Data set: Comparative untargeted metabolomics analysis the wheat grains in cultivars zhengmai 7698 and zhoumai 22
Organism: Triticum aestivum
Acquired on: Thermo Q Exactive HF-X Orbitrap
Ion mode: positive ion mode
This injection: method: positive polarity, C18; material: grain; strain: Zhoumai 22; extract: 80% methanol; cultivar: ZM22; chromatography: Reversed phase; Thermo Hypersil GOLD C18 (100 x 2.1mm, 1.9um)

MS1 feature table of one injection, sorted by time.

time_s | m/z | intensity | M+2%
555 | 626.2733 | 1.7e7 | -
555 | 142.1225 | 1.5e7 | -
555 | 558.9026 | 1.3e7 | -
555 | 387.2502 | 1.2e7 | -
555 | 380.2645 | 6.5e6 | -
555 | 782.4832 | 6.1e6 | -
555 | 469.3287 | 5.0e6 | -
556 | 302.1492 | 1.4e7 | -
556 | 399.3080 | 1.2e7 | -
556 | 814.2706 | 5.6e6 | -
556 | 302.1877 | 5.3e6 | -
556 | 299.1979 | 5.0e6 | -
556 | 467.3495 | 4.4e6 | -
557 | 109.1014 | 2.1e7 | -
557 | 619.2849 | 1.6e7 | -
557 | 302.3360 | 9.1e6 | -
557 | 221.5740 | 5.9e6 | -
557 | 302.5165 | 5.3e6 | -
557 | 803.0506 | 4.8e6 | -
557 | 302.2888 | 1.2e7 | -
557 | 641.2667 | 1.0e7 | -
557 | 619.4388 | 6.6e6 | -
557 | 311.2563 | 4.3e6 | -
558 | 280.2778 | 1.7e7 | -
558 | 443.3341 | 1.6e7 | -
558 | 119.0856 | 1.5e7 | -
558 | 550.3894 | 1.1e7 | -
558 | 1027.5799 | 6.3e6 | -
558 | 301.9688 | 4.5e6 | -
558 | 105.0701 | 8.8e6 | -
558 | 439.8684 | 8.6e6 | -
558 | 575.4124 | 8.6e6 | -
558 | 802.5472 | 7.9e6 | -
558 | 746.5660 | 4.7e6 | -
558 | 643.4715 | 2.4e7 | -
558 | 302.3443 | 1.7e7 | -
558 | 121.1013 | 1.5e7 | -
558 | 280.3521 | 7.7e6 | -
558 | 397.3096 | 7.1e6 | -
558 | 690.0175 | 6.4e6 | -
558 | 663.4652 | 5.0e6 | -
558 | 157.1417 | 4.3e6 | -
559 | 123.1169 | 1.4e7 | -
559 | 301.9186 | 1.0e7 | -
559 | 153.1273 | 8.3e6 | -
559 | 279.9716 | 4.8e6 | -
559 | 221.5802 | 1.4e7 | -
559 | 531.3861 | 1.0e7 | -
559 | 800.5357 | 9.9e6 | -
559 | 280.3030 | 7.9e6 | -
559 | 247.2333 | 7.1e6 | -
559 | 302.5759 | 7.1e6 | -
559 | 419.2907 | 7.0e6 | -
559 | 616.5027 | 6.6e6 | -
560 | 498.2564 | 2.7e7 | -
560 | 109.1014 | 2.6e7 | -
560 | 302.1439 | 2.0e7 | -
560 | 292.2627 | 1.5e7 | -
560 | 151.1117 | 8.9e6 | -
560 | 336.7467 | 8.7e6 | -
560 | 154.1225 | 8.6e6 | -
560 | 445.2532 | 8.6e6 | -
560 | 185.1730 | 7.8e6 | -
560 | 627.4943 | 7.6e6 | -
560 | 319.1945 | 4.5e6 | -
560 | 282.2792 | 3.9e6 | -
560 | 162.1358 | 3.9e6 | -
561 | 105.0702 | 1.7e7 | -
561 | 313.2729 | 1.7e7 | -
561 | 302.1951 | 1.5e7 | -
561 | 433.2319 | 1.2e7 | -
561 | 109.0650 | 9.3e6 | -
561 | 436.2824 | 5.0e6 | -
561 | 131.0855 | 4.6e6 | -
561 | 117.0700 | 4.3e6 | -
561 | 802.0434 | 4.2e6 | -
561 | 150.1359 | 4.0e6 | -
561 | 302.2129 | 2.7e7 | -
561 | 133.1012 | 2.6e7 | -
561 | 799.5321 | 2.0e7 | -
561 | 302.1845 | 1.5e7 | -
561 | 487.3605 | 1.2e7 | -
561 | 167.1431 | 1.0e7 | -
561 | 439.2367 | 9.4e6 | -
561 | 425.2657 | 7.4e6 | -
561 | 718.6222 | 6.4e6 | -
561 | 301.0751 | 5.0e6 | -
561 | 413.2661 | 4.6e6 | -
561 | 217.1954 | 4.3e6 | -
562 | 147.1167 | 2.4e7 | -
562 | 302.3403 | 2.3e7 | -
562 | 116.9860 | 2.2e7 | -
562 | 196.1697 | 2.2e7 | -
562 | 302.2932 | 2.1e7 | -
562 | 123.1169 | 2.1e7 | -
562 | 305.2544 | 1.6e7 | -
562 | 181.1587 | 1.5e7 | -
562 | 179.1430 | 1.4e7 | -
562 | 1278.9058 | 1.3e7 | -
562 | 137.1324 | 1.2e7 | -
562 | 165.1274 | 1.1e7 | -
562 | 219.2108 | 1.1e7 | -
562 | 221.2264 | 7.8e6 | -
562 | 286.2710 | 7.4e6 | -
562 | 283.2728 | 7.4e6 | -
562 | 302.5669 | 6.0e6 | -
562 | 587.3126 | 4.6e6 | -
562 | 566.2436 | 4.4e6 | -
562 | 923.7310 | 3.8e6 | -
562 | 161.1325 | 2.9e7 | -
562 | 238.2164 | 2.6e7 | -
562 | 578.4927 | 2.4e7 | -
562 | 114.0915 | 1.8e7 | -
562 | 207.1743 | 1.6e7 | -
562 | 179.1794 | 1.6e7 | -
562 | 165.1638 | 1.6e7 | -
562 | 302.3048 | 1.5e7 | -
562 | 350.2356 | 1.1e7 | -
562 | 125.0961 | 7.7e6 | -
562 | 801.5408 | 7.3e6 | -
562 | 570.5041 | 6.6e6 | -
562 | 366.2216 | 5.4e6 | -
562 | 654.2966 | 5.1e6 | -
562 | 362.9250 | 4.1e6 | -
562 | 119.0857 | 2.5e7 | -
562 | 221.1900 | 1.1e7 | -
562 | 111.0806 | 7.6e6 | -
562 | 140.1069 | 7.4e6 | -
562 | 176.1515 | 6.5e6 | -
562 | 195.1744 | 6.2e6 | -
562 | 551.8990 | 5.9e6 | -
562 | 115.0543 | 5.5e6 | -
563 | 1277.9007 | 2.0e7 | -
563 | 586.3093 | 1.7e7 | -
563 | 509.2872 | 6.2e6 | -
563 | 300.9625 | 5.7e6 | -
563 | 411.3618 | 5.6e6 | -
563 | 690.5188 | 5.4e6 | -
563 | 718.1207 | 4.9e6 | -
563 | 533.2756 | 4.9e6 | -
563 | 184.0734 | 2.7e7 | -
563 | 149.1325 | 2.5e7 | -
563 | 133.1012 | 2.0e7 | -
563 | 318.2192 | 1.8e7 | -
563 | 371.2364 | 1.0e7 | -
563 | 407.2748 | 1.0e7 | -
563 | 225.2043 | 6.9e6 | -
563 | 211.1888 | 5.9e6 | -
563 | 368.2084 | 5.6e6 | -
563 | 577.5128 | 5.2e6 | -
563 | 1280.9193 | 5.2e6 | -
563 | 547.2343 | 5.1e6 | -
563 | 488.3633 | 4.3e6 | -
563 | 148.1200 | 4.1e6 | -
563 | 806.5007 | 3.9e6 | -
563 | 212.2010 | 2.8e7 | -
563 | 175.1482 | 2.7e7 | -
563 | 163.1481 | 2.6e7 | -
563 | 135.1168 | 2.3e7 | -
563 | 123.1170 | 1.8e7 | -
563 | 318.2101 | 1.7e7 | -
563 | 193.1589 | 1.6e7 | -
563 | 182.1541 | 1.6e7 | -
563 | 459.2477 | 1.5e7 | -
563 | 262.2528 | 1.3e7 | -
563 | 221.5777 | 1.3e7 | -
563 | 107.0857 | 8.8e6 | -
563 | 139.1116 | 8.7e6 | -
563 | 922.7279 | 5.7e6 | -
563 | 571.0053 | 5.4e6 | -
563 | 205.1954 | 4.3e6 | -
563 | 123.0805 | 4.1e6 | -
563 | 628.4979 | 4.0e6 | -
563 | 711.4588 | 3.9e6 | -
564 | 128.1071 | 2.5e7 | -
564 | 119.0857 | 2.1e7 | -
564 | 121.1013 | 2.0e7 | -
564 | 189.1638 | 2.0e7 | -
564 | 168.1383 | 1.2e7 | -
564 | 203.1796 | 1.2e7 | -
564 | 177.1638 | 8.6e6 | -
564 | 491.2764 | 7.9e6 | -
564 | 336.2213 | 7.1e6 | -
564 | 126.0914 | 3.9e6 | -
564 | 147.1167 | 2.1e7 | -
564 | 151.1481 | 1.2e7 | -
564 | 621.2385 | 1.1e7 | -
564 | 580.2918 | 6.2e6 | -
564 | 321.2403 | 4.7e6 | -
564 | 689.2257 | 4.7e6 | -
565 | 541.3343 | 1.5e7 | -
565 | 263.2299 | 1.3e7 | -
565 | 401.2656 | 1.0e7 | -
565 | 300.8492 | 6.0e6 | -
565 | 303.6504 | 5.8e6 | -
565 | 520.2645 | 5.0e6 | -
565 | 348.2377 | 1.7e7 | -
565 | 547.5194 | 9.7e6 | -
565 | 137.0960 | 6.9e6 | -
565 | 473.2666 | 4.3e6 | -
